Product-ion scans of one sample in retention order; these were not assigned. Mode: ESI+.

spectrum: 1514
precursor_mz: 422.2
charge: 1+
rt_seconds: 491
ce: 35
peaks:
206.7  4
224.7  11
242.7  82
259.9  2
358.5  3
376.5  4
386.5  5
403.8  13
404.6  100
421.9  26
END

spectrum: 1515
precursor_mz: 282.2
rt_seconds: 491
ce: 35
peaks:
179.8  89
246.8  3
264.0  15
264.6  100
END

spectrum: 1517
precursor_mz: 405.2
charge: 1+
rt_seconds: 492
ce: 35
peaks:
149.0  2
168.8  6
206.8  9
208.8  3
224.6  50
226.8  10
242.4  15
261.0  2
266.0  2
278.9  2
281.0  2
288.9  2
291.1  4
312.7  2
323.9  4
332.3  3
341.2  4
353.1  2
359.8  3
369.7  3
383.7  4
384.8  2
385.8  5
386.5  80
387.3  4
387.9  2
393.2  2
404.8  100
END

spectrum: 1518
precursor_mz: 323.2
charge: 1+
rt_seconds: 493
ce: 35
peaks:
304.9  1
322.8  100
END

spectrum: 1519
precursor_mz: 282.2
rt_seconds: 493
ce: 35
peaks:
179.7  76
246.8  2
264.6  100
END

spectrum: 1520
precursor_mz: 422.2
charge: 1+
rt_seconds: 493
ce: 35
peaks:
206.8  4
224.8  15
226.6  3
242.8  100
358.5  2
377.0  4
385.7  3
386.6  9
403.2  2
403.9  16
404.7  100
421.9  45
END

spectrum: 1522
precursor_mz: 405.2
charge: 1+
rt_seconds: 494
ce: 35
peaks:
128.9  1
168.7  2
182.6  2
206.6  9
208.8  5
224.6  42
226.7  14
242.4  19
243.5  1
246.7  2
270.6  1
304.4  3
313.5  1
318.0  2
341.8  2
354.7  4
359.7  9
368.9  6
369.7  3
386.4  63
387.6  6
397.5  2
404.9  100
END

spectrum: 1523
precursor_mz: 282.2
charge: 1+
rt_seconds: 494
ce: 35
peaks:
179.7  73
264.5  100
END

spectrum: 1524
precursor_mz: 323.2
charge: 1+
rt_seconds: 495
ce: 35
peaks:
322.8  100
END

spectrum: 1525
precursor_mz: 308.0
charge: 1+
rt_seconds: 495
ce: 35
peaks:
307.7  100
END

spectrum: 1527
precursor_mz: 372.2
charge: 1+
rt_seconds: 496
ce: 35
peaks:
371.9  100
END

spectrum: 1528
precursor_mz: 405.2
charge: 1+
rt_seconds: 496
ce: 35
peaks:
168.6  4
206.7  17
209.0  3
224.6  38
226.8  10
238.3  2
242.7  22
267.9  2
289.9  2
313.8  2
315.7  3
317.9  1
324.0  2
326.7  2
328.7  1
340.1  3
341.5  4
352.6  5
359.8  5
369.2  4
369.9  2
384.5  3
386.5  65
387.6  11
396.7  5
404.9  100
END

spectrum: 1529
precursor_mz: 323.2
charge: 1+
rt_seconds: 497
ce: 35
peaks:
304.9  1
322.8  100
END

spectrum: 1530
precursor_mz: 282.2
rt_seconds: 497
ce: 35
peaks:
162.7  4
179.8  72
264.5  100
END

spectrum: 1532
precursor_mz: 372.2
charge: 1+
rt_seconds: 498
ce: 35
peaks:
371.9  100
END

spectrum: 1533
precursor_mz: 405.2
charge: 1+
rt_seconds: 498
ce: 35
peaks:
188.6  1
190.9  2
206.7  11
208.8  9
224.1  8
224.8  29
226.7  12
242.5  15
260.5  1
274.7  2
280.9  1
306.8  1
340.2  1
341.8  3
352.2  2
359.2  4
359.8  4
360.5  1
368.8  3
369.6  4
386.5  57
387.7  5
388.4  2
404.9  100
END

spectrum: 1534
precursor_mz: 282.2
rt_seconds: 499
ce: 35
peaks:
179.7  69
264.6  100
END

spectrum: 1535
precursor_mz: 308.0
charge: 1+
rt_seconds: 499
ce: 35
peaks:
107.0  1
122.9  1
137.0  1
185.0  1
186.9  1
187.8  1
208.9  1
216.1  1
230.8  1
240.0  1
247.8  1
249.9  1
261.9  1
262.7  1
266.7  1
273.0  1
279.8  1
284.9  1
287.1  1
299.4  1
301.7  1
307.6  100
END

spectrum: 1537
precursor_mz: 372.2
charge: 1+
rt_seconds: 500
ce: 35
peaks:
371.9  100
END

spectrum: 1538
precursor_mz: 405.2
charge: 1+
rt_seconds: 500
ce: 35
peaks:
137.5  1
143.7  2
156.7  1
202.5  2
206.7  11
208.8  11
224.6  33
226.7  17
241.9  4
242.6  11
249.1  1
268.0  1
280.6  1
284.8  1
294.3  2
304.5  2
312.1  1
326.1  2
341.7  4
342.4  1
358.8  1
369.7  2
375.9  2
385.3  4
386.5  37
387.6  4
405.0  100
END

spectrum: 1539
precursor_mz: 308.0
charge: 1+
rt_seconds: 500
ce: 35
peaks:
307.7  100
END

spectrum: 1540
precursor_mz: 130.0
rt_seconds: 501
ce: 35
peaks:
120.8  1
127.9  1
129.7  100
END

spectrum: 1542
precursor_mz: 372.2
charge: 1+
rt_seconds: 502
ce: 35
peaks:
371.9  100
END

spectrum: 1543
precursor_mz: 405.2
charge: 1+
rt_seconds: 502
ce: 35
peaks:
150.7  3
156.1  2
164.7  1
168.7  6
190.5  1
196.7  1
206.8  22
208.8  7
224.6  38
226.7  21
242.0  4
242.6  17
260.7  3
280.8  1
282.7  1
306.6  2
314.7  1
321.5  2
323.8  2
327.6  2
340.4  3
341.7  4
358.7  5
359.7  6
362.7  1
365.4  2
367.0  1
369.0  2
369.8  3
376.7  1
384.9  5
386.3  25
387.0  23
387.9  7
396.4  7
404.8  100
END

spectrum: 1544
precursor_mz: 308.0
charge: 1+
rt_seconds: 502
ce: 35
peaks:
145.8  1
166.8  1
168.8  1
177.0  1
186.1  1
193.1  1
231.1  1
244.8  1
249.1  1
249.9  1
254.9  1
261.3  1
262.2  1
262.9  1
263.9  1
264.7  1
269.9  1
279.8  1
281.0  1
286.3  1
287.2  1
288.3  1
289.8  1
290.8  1
300.1  1
302.8  1
307.6  100
END

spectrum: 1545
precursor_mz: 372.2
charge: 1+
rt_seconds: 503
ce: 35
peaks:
155.7  4
163.9  6
202.7  12
209.8  53
210.9  100
232.7  7
240.5  7
242.9  5
244.8  4
251.7  16
254.7  8
255.7  19
260.1  5
270.7  5
276.8  9
282.4  8
283.0  5
285.1  8
299.1  10
301.7  10
309.8  30
310.7  6
313.0  4
313.8  8
318.9  4
325.0  6
326.4  13
327.1  12
327.9  23
330.8  13
331.5  6
336.9  41
352.8  10
354.7  62
355.7  35
356.8  5
END

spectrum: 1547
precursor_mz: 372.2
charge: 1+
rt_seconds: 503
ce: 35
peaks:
371.9  100
END

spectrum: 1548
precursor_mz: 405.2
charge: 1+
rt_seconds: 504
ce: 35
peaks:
164.8  1
168.7  2
182.7  1
189.1  1
190.8  2
196.8  1
206.8  16
208.7  3
224.0  4
224.7  27
226.7  16
228.9  1
229.8  1
242.5  9
255.1  1
260.5  1
267.0  1
304.4  1
324.0  2
326.2  2
328.7  1
341.6  7
345.4  3
358.9  3
359.7  4
366.6  2
368.9  4
369.6  1
373.2  1
377.1  2
383.9  2
385.1  3
386.4  30
387.5  4
388.5  2
404.8  100
END

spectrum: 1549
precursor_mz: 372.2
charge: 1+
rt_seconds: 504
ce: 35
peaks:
122.3  8
128.8  3
152.4  2
153.9  12
209.5  12
210.1  28
210.9  72
211.7  3
216.6  5
224.9  11
240.5  4
242.7  7
244.8  7
253.7  9
258.7  2
260.6  18
266.8  3
267.9  5
300.7  10
308.8  5
312.5  39
313.1  4
315.8  3
326.5  37
327.6  18
329.0  3
331.6  6
336.6  8
337.5  3
352.5  17
354.8  100
356.0  6
356.8  3
END

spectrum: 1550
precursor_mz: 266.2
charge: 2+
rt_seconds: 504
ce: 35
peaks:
266.0  100
266.9  1
END

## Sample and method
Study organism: Solanum lycopersicum
Instrument: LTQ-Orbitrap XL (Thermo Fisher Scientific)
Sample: dev stage: stage 1 fruit; tissue: fruit; cultivar: Micro-Tom; organism: Solanum lycopersicum; ecotype: Micro-Tom
Dataset: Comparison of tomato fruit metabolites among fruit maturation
